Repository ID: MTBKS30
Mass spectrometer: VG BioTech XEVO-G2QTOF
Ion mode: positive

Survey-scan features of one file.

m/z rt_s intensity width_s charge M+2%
169.085 414 4.6e3 4 1 3
265.158 414 2.9e3 4 - -
434.241 414 1.7e3 4 - -
301.187 414 1.2e3 7 - -
451.239 414 6.1e2 6 - -
239.143 414 1.7e2 4 - -
903.510 414 6.2e1 4 - -
974.537 415 1.4e4 8 1 -
469.259 415 7.0e3 6 - -
470.263 415 4.3e3 6 1 -
266.160 415 1.1e3 6 - -
173.093 415 2.4e2 6 - -
398.219 415 1.3e2 5 - -
957.500 415 1.2e2 4 - -
123.082 415 8.6e1 9 - -
255.169 415 5.5e1 7 - -
237.127 416 7.1e1 5 - -
191.100 417 3.7e1 4 - -
391.219 433 9.0e1 3 - -
171.079 433 3.7e1 8 - -
433.235 434 1.8e2 5 - -
451.244 435 2.1e2 6 - -
283.166 441 1.3e2 3 - -
169.084 480 9.7e1 7 - -
477.293 511 8.2e1 2 - -
335.266 512 2.1e2 2 - -
338.281 546 1.8e2 2 - -
478.301 547 2.9e2 2 - -
184.070 594 2.4e2 2 - -
184.074 595 1.5e2 2 - -
283.265 653 8.7e1 3 - -
593.276 671 2.7e3 5 - -
525.225 703 4.4e2 5 - -
147.928 719 1.2e2 3 - -
106.903 722 4.8e1 6 - -
149.924 723 1.4e2 6 - -
149.930 733 1.6e2 10 - -
147.930 733 1.1e2 4 - -
149.930 755 1.3e2 5 - -
149.926 759 7.5e1 4 - -
106.904 763 3.6e1 6 - -
147.930 764 1.7e2 3 - -
97.967 804 9.8e1 8 - -
117.932 805 2.3e1 6 - -
97.969 810 1.3e2 6 - -
97.973 811 6.6e1 4 - -
141.959 813 1.3e2 5 - -
141.955 818 1.0e2 3 - -
141.959 821 1.1e2 4 - -
97.968 826 1.5e2 3 - -
141.958 829 1.6e2 3 - -
97.967 833 1.5e2 3 - -
97.969 836 1.6e2 6 - -
97.965 839 1.3e2 5 - -
141.959 842 7.8e1 2 - -
141.955 843 8.5e1 6 - -
97.970 849 1.2e2 3 - -
141.956 850 6.0e1 4 - -
97.966 850 1.1e2 2 - -
141.957 859 8.0e1 4 - -
97.971 869 8.8e1 5 - -
141.958 872 1.6e2 3 - -
97.969 875 1.3e2 6 - -
97.966 877 1.1e2 2 - -
141.957 878 1.2e2 2 - -
141.963 881 6.1e1 2 - -
97.968 889 1.6e2 4 - -
